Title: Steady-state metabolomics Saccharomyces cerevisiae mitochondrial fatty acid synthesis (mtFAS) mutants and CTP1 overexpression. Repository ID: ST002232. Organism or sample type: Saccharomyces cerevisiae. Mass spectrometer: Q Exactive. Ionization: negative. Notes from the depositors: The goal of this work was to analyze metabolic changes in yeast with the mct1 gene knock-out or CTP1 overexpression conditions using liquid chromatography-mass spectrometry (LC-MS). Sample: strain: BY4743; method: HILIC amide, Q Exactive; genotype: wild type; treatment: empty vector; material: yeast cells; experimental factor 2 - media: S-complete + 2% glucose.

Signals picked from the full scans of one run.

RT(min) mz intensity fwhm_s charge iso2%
4.18 731.028 2.4e6 3 1 53
4.18 753.456 1.4e6 7 1 -
4.19 92.928 3.5e6 5 - -
4.19 464.278 2.3e6 10 - -
4.19 150.056 3.4e6 4 - -
4.19 411.108 1.9e6 6 - -
4.19 110.899 1.5e6 6 - -
4.23 82.030 4.0e6 3 - -
4.23 119.045 2.0e6 5 - -
4.23 84.029 2.0e6 1 - -
4.24 192.034 7.4e6 1 - -
4.24 150.056 6.5e6 1 - -
4.24 168.067 6.3e6 1 - -
4.24 135.895 5.9e6 1 - -
4.24 132.868 3.8e6 2 - -
4.24 350.101 3.5e6 1 - -
4.24 247.014 3.4e6 1 - -
4.24 153.869 3.1e6 1 - -
4.24 135.971 2.6e6 1 - -
4.24 167.837 1.8e6 1 - -
4.24 144.013 1.8e6 2 - -
4.24 169.834 1.8e6 2 - -
4.24 126.002 1.7e6 1 - -
4.24 137.892 1.6e6 3 - -
4.24 268.059 1.6e6 2 - -
4.24 155.866 2.1e6 7 - -
4.25 82.041 4.8e6 5 - -
4.25 151.063 1.9e6 12 - -
4.25 118.005 1.8e6 3 - -
4.26 141.021 2.1e6 4 - -
4.28 151.063 1.9e6 2 - -
4.28 136.016 1.4e6 5 - -
4.29 264.055 5.6e6 1 - -
4.29 150.056 3.1e6 1 - -
4.29 350.101 3.1e6 2 - -
4.29 137.892 1.7e6 2 - -
4.29 114.056 6.6e6 1 - -
4.29 168.067 6.3e6 1 - -
4.29 135.895 6.1e6 2 - -
4.29 132.868 5.9e6 2 - -
4.29 247.014 5.3e6 2 - -
4.29 132.901 3.1e6 2 - -
4.29 135.971 3.1e6 2 - -
4.29 169.834 2.9e6 2 - -
4.29 268.059 2.0e6 2 - -
4.29 167.837 1.9e6 2 - -
4.29 194.047 1.9e6 1 - -
4.29 197.022 1.8e6 2 - -
4.29 137.987 1.7e6 2 - -
4.29 249.012 1.7e6 3 - -
4.31 151.063 1.9e6 1 - -
4.31 167.037 1.4e6 3 - -
4.32 82.030 3.8e6 3 - -
4.33 82.041 5.0e6 4 - -
4.33 135.895 4.7e6 1 - -
4.33 131.041 3.5e6 3 - -
4.33 129.034 1.8e6 6 - -
4.33 226.110 1.7e6 13 - -
4.33 198.042 1.5e6 3 - -
4.33 214.093 1.5e6 5 - -
4.34 144.044 2.4e6 8 - -
4.34 77.014 1.6e6 5 - -
4.35 133.056 2.1e6 5 - -
4.35 84.029 1.8e6 4 - -
4.35 120.061 1.4e6 3 - -
4.37 107.038 4.0e6 2 - -
4.37 99.020 3.1e6 4 - -
4.37 138.031 2.6e6 16 - -
4.37 106.037 2.0e6 2 - -
4.37 82.041 4.5e6 2 - -
4.37 104.026 3.1e6 2 - -
4.37 121.028 2.3e6 5 - -
4.39 135.895 5.5e6 3 - -
4.39 168.067 2.9e6 5 - -
4.41 82.041 4.5e6 2 - -
4.41 150.056 2.9e6 4 - -
4.41 82.030 3.4e6 3 - -
4.42 148.071 1.4e6 3 - -
4.42 197.808 1.8e6 2 - -
4.42 193.073 1.4e6 17 - -
4.43 723.409 1.6e6 1 - -
4.44 132.868 6.7e6 2 - -
4.44 135.895 4.8e6 2 - -
4.44 106.045 3.3e6 2 - -
4.44 82.030 3.3e6 2 - -
4.44 167.837 2.1e6 3 - -
4.44 123.902 1.5e6 3 - -
4.44 226.093 1.9e6 5 - -
4.44 235.074 1.8e6 11 - -
4.45 114.056 6.1e6 2 - -
4.45 247.014 5.6e6 1 - -
4.45 350.101 3.9e6 2 - -
4.45 268.059 3.5e6 3 - -
4.45 344.112 3.0e6 4 - -
4.45 135.971 2.6e6 5 - -
4.45 252.082 2.5e6 5 - -
4.45 169.834 2.4e6 2 - -
4.45 731.028 2.2e6 1 - -
4.45 726.429 2.0e6 4 - -
4.45 165.049 1.9e6 1 - -
4.45 249.012 1.9e6 3 - -
4.46 173.083 9.6e6 11 - -
4.46 106.045 3.8e6 3 - -
4.46 132.061 2.9e6 3 - -
4.47 190.074 3.9e6 24 - -
4.47 172.071 2.6e6 6 - -
4.47 117.021 4.4e6 3 - -
4.47 158.056 2.9e6 4 - -
4.47 141.021 2.8e6 2 - -
4.47 144.044 2.3e6 3 - -
4.47 97.005 2.0e6 3 - -
4.47 208.063 1.9e6 11 - -
4.47 119.049 1.8e6 3 - -
4.47 92.029 1.5e6 3 - -
4.48 506.325 3.9e6 4 - -
4.48 199.082 1.6e6 7 - -
4.49 160.063 3.5e6 24 - -
4.49 731.028 1.9e6 3 - -
4.49 226.085 1.8e6 17 - -
4.49 291.111 1.8e6 6 - -
4.49 134.899 1.8e6 2 - -
4.49 197.808 1.5e6 2 - -
4.50 92.928 3.8e6 4 - -
4.50 94.925 2.3e6 5 - -
4.50 110.899 1.8e6 4 - -
4.51 82.041 4.9e6 3 - -
4.51 107.038 3.7e6 4 - -
4.51 132.901 3.6e6 2 - -
4.51 254.116 3.0e6 4 - -
4.51 270.056 2.3e6 2 - -
4.51 165.049 2.2e6 2 - -
4.51 344.185 1.5e6 2 - -
4.51 318.065 1.4e6 1 - -
4.51 281.089 6.6e6 2 1 -
4.51 268.059 6.2e6 1 - -
4.51 132.868 6.1e6 1 - -
4.51 135.895 5.9e6 2 - -
4.51 247.014 5.2e6 1 - -
4.51 344.112 4.7e6 1 1 24
4.51 350.101 4.0e6 2 - -
4.51 153.869 3.6e6 4 - -
4.51 168.067 2.9e6 1 - -
4.51 155.866 2.5e6 2 - -
4.51 169.834 2.5e6 2 - -
4.51 135.971 2.5e6 2 - -
4.51 167.837 2.5e6 2 - -
4.51 150.056 2.4e6 1 - -
4.51 409.092 1.7e6 2 - -
4.51 137.987 1.5e6 2 - -
4.51 124.992 1.5e6 2 - -
4.51 249.011 1.5e6 2 - -
4.52 114.056 8.2e6 2 - -
4.52 137.892 1.7e6 2 - -
4.53 558.314 5.2e6 10 1 -
4.53 557.321 4.6e6 11 - -
4.55 110.036 5.6e6 17 - -
4.55 82.030 3.7e6 3 - -
4.55 131.041 3.1e6 4 - -
4.55 107.038 2.9e6 2 - -
4.55 278.116 2.1e6 11 - -
4.55 141.021 2.1e6 4 - -
4.55 160.071 1.9e6 4 - -
4.55 176.094 1.8e6 17 - -
4.56 108.040 2.8e6 2 - -
4.56 118.005 1.5e6 5 - -
4.56 202.074 6.1e6 32 - -
4.56 132.040 3.2e6 4 - -
4.56 179.058 2.0e6 11 - -
4.56 276.100 1.8e6 5 - -
4.56 140.002 1.7e6 2 - -
4.56 250.085 1.6e6 5 - -
4.57 268.059 6.0e6 4 - -
4.57 344.112 5.8e6 4 - -
4.57 132.868 4.4e6 2 - -
4.57 134.865 2.9e6 2 - -
4.57 132.901 2.3e6 2 - -
4.57 197.072 2.3e6 2 - -
4.57 277.120 1.8e6 2 - -
4.57 228.034 1.5e6 2 - -
4.57 318.065 1.5e6 2 - -
4.57 82.041 5.0e6 4 - -
4.57 146.047 2.3e6 3 - -
4.57 119.037 2.2e6 6 - -
4.57 185.071 1.8e6 3 - -
4.57 268.095 1.5e6 3 - -
4.57 120.061 1.4e6 5 - -
4.58 265.121 1.4e6 13 - -
4.60 94.925 2.5e6 5 - -
4.60 108.902 2.1e6 7 - -
4.64 107.038 3.3e6 1 - -
4.65 464.278 3.1e6 15 - -
4.69 121.028 3.1e6 2 - -
4.69 82.030 4.9e6 4 - -
4.69 107.038 3.4e6 2 - -
4.69 131.041 3.0e6 3 - -
4.69 144.044 2.1e6 2 - -
4.69 97.005 1.9e6 2 - -
4.69 185.071 1.5e6 9 - -
4.70 82.041 4.9e6 6 - -
4.72 82.030 4.1e6 2 - -
4.72 121.028 2.5e6 1 - -
4.72 134.047 2.3e6 2 - -
4.73 106.049 1.6e6 3 - -
4.74 82.041 4.6e6 2 - -
4.74 697.394 1.7e6 15 - -
4.76 136.892 6.4e6 1 - -
4.76 82.030 4.0e6 2 - -
4.76 81.046 2.4e6 7 - -
4.78 106.045 4.5e6 3 - -
4.79 82.041 4.2e6 2 - -
4.80 135.895 4.3e6 2 - -
4.80 153.869 2.1e6 2 - -
4.80 112.986 1.6e6 2 - -
4.80 172.098 2.7e6 13 - -
4.82 82.041 5.4e6 3 - -
4.82 82.030 5.3e6 3 - -
4.82 110.036 4.7e6 32 - -
4.83 134.895 5.2e6 2 - -
4.83 77.015 2.0e6 5 - -
4.83 173.066 2.0e6 6 - -
4.84 145.016 1.6e6 2 - -
4.84 130.029 1.4e6 3 - -
4.85 97.005 3.2e6 2 - -
4.85 124.015 1.5e6 2 - -
4.85 156.032 1.4e6 4 - -
4.85 147.032 6.5e6 3 - -
4.85 143.037 5.9e6 7 1 -
4.85 159.032 5.8e6 3 - -
4.85 182.047 5.1e6 5 - -
4.85 82.030 4.9e6 9 - -
4.85 108.021 4.8e6 3 - -
4.85 170.047 4.8e6 2 - -
4.85 117.021 4.1e6 2 - -
4.85 187.074 3.8e6 2 - -
4.85 121.028 3.6e6 2 - -
4.85 132.021 2.9e6 2 - -
4.85 81.046 2.9e6 13 - -
4.85 130.046 2.9e6 2 - -
4.85 141.021 2.7e6 2 - -
4.85 144.044 2.5e6 2 - -
4.85 158.056 2.4e6 8 - -
4.85 84.029 2.3e6 3 - -
4.85 144.021 2.2e6 2 - -
4.85 186.042 2.1e6 3 - -
4.85 197.058 2.0e6 2 - -
4.85 102.010 2.0e6 4 - -
4.85 122.056 1.8e6 2 - -
4.85 121.056 1.7e6 2 - -
4.85 198.042 1.7e6 4 - -
4.85 94.005 1.6e6 2 - -
4.85 134.040 1.5e6 2 - -
4.86 685.351 1.6e6 4 - -
4.86 590.277 2.1e6 3 - -
4.87 136.892 5.4e6 1 - -
4.87 82.041 3.9e6 1 - -
4.89 91.034 1.6e6 11 - -
4.90 136.892 6.3e6 1 - -
4.90 135.895 2.2e6 2 - -
4.91 106.045 4.2e6 1 - -
4.91 97.005 2.6e6 1 - -
4.91 106.046 2.3e6 2 - -
4.93 530.283 3.3e6 5 - -
4.94 106.037 4.5e6 2 - -
4.94 82.041 4.1e6 2 - -
4.94 97.005 3.2e6 2 - -
4.94 84.029 2.1e6 2 - -
4.94 106.037 2.1e6 1 - -
4.95 479.298 5.7e6 3 - -
4.95 136.892 3.8e6 2 - -
4.95 121.056 1.7e6 3 - -
4.97 253.217 1.7e6 2 - -
4.99 136.892 6.8e6 2 - -
4.99 106.045 3.4e6 5 - -
4.99 135.971 1.4e6 1 - -
4.99 82.041 4.4e6 4 - -
4.99 108.040 3.7e6 2 - -
4.99 106.046 2.2e6 2 - -
4.99 106.047 1.7e6 2 - -
4.99 106.036 1.6e6 2 - -
5.00 85.004 4.9e6 76 - -
5.00 82.030 4.6e6 2 - -
5.01 685.351 1.4e6 4 - -
5.02 530.283 2.5e6 3 - -
5.02 563.347 1.4e6 3 1 -
5.04 132.040 3.3e6 2 - -
5.04 141.021 2.7e6 2 - -
5.04 135.057 1.8e6 3 - -
5.04 89.015 7.8e6 8 - -
5.04 155.037 7.3e6 2 - -
5.04 120.021 6.6e6 3 - -
5.04 108.021 4.0e6 5 - -
5.04 117.021 3.9e6 3 - -
5.04 131.041 3.7e6 3 - -
5.04 99.020 3.6e6 5 - -
5.04 146.056 3.3e6 3 - -
5.04 121.028 3.0e6 3 - -
5.04 144.044 2.6e6 3 - -
5.04 97.005 2.6e6 2 - -
5.04 144.021 2.3e6 2 - -
5.04 146.047 2.3e6 9 - -
5.04 124.016 1.8e6 2 - -
5.04 171.032 1.7e6 3 - -
5.04 173.066 1.7e6 3 - -
5.04 133.016 1.5e6 2 - -
5.05 145.016 1.9e6 2 - -
5.07 136.892 6.5e6 2 - -
5.07 134.042 1.8e6 2 - -
5.07 82.030 5.0e6 4 - -
5.07 107.038 4.9e6 3 - -
5.07 121.028 3.1e6 3 - -
5.07 106.046 2.5e6 2 - -
5.08 627.365 3.6e6 3 1 -
5.09 135.056 1.6e6 3 - -
5.10 108.040 3.7e6 2 - -
5.10 132.040 3.3e6 2 - -
5.10 81.046 2.5e6 6 - -
5.10 141.021 2.4e6 3 - -
5.10 118.005 1.8e6 2 - -
5.10 82.030 4.7e6 3 - -
5.10 82.041 4.7e6 8 - -
5.10 131.041 2.9e6 2 - -
5.10 102.010 2.3e6 2 - -
5.10 121.056 2.0e6 2 - -
5.10 123.032 1.5e6 4 - -
5.11 252.100 5.0e6 24 1 -
5.11 148.063 3.0e6 33 - -
5.11 279.111 1.6e6 3 - -
5.11 134.041 1.5e6 6 - -
5.11 293.127 1.4e6 1 - -
5.12 135.057 1.6e6 3 - -
5.13 81.046 2.8e6 2 - -
5.15 82.030 3.9e6 2 - -
5.15 580.362 1.7e6 14 - -
5.16 627.365 3.1e6 7 - -
5.17 136.892 7.7e6 1 - -
5.17 170.024 1.6e6 3 - -
5.17 135.971 1.6e6 1 - -
5.17 190.055 2.9e6 16 - -
5.18 106.045 4.2e6 3 - -
5.18 82.041 3.9e6 3 - -
5.18 135.035 5.9e6 2 - -
5.19 135.045 6.3e6 14 - -
5.19 283.264 1.5e6 11 - -
5.20 106.037 1.4e6 2 - -
5.20 82.041 4.2e6 2 - -
5.21 255.233 1.4e6 6 - -
5.22 81.046 2.7e6 4 - -
5.22 114.056 6.3e6 6 - -
5.22 136.892 5.6e6 3 - -
5.22 82.041 3.8e6 1 - -
5.23 238.085 3.2e6 10 - -
5.23 106.045 5.2e6 1 - -
5.24 82.030 5.1e6 6 - -
5.26 84.029 2.4e6 3 - -
5.26 97.005 2.3e6 3 - -
5.26 106.046 1.5e6 3 - -
5.27 93.010 8.3e6 8 - -
5.27 106.045 5.5e6 3 - -
5.27 141.021 2.8e6 3 - -
5.27 118.005 2.4e6 5 - -
5.27 106.046 2.4e6 2 - -
5.27 102.010 2.1e6 3 - -
5.28 82.030 4.1e6 2 - -
5.28 107.038 3.9e6 5 - -
5.28 230.068 1.6e6 8 - -
5.29 159.032 5.8e6 3 - -
5.31 170.047 5.1e6 2 - -
5.31 121.028 3.0e6 4 - -
5.31 124.016 1.7e6 2 - -
5.31 145.016 1.6e6 1 - -
5.32 135.057 1.8e6 4 - -
5.32 82.030 4.3e6 2 - -
5.32 82.041 4.2e6 4 - -
5.34 82.030 3.1e6 1 - -
5.35 134.895 8.0e6 2 - -
5.35 234.957 6.6e6 1 - -
5.35 279.039 5.2e6 2 - -
5.35 281.036 1.8e6 3 - -
5.35 135.971 1.4e6 2 - -
5.35 151.026 1.4e6 3 - -
5.36 120.021 5.6e6 2 - -
5.36 106.045 3.7e6 2 - -
5.36 107.038 3.4e6 1 - -
5.36 81.046 3.1e6 7 - -
5.36 141.021 2.2e6 4 - -
5.36 97.005 2.1e6 1 - -
5.36 144.044 2.1e6 3 - -
5.36 135.057 2.1e6 6 - -
5.36 82.030 6.2e6 4 - -
5.36 99.020 3.4e6 3 - -
5.36 131.041 2.7e6 2 - -
5.36 121.028 2.4e6 1 - -
5.36 106.046 1.9e6 2 - -
5.37 136.039 1.8e6 3 - -
5.37 134.051 9.2e6 3 - -
5.38 234.957 9.3e6 1 - -
5.38 136.892 4.9e6 1 - -
5.39 82.041 3.9e6 1 - -
5.40 82.041 4.6e6 3 - -
5.40 173.066 1.8e6 3 - -
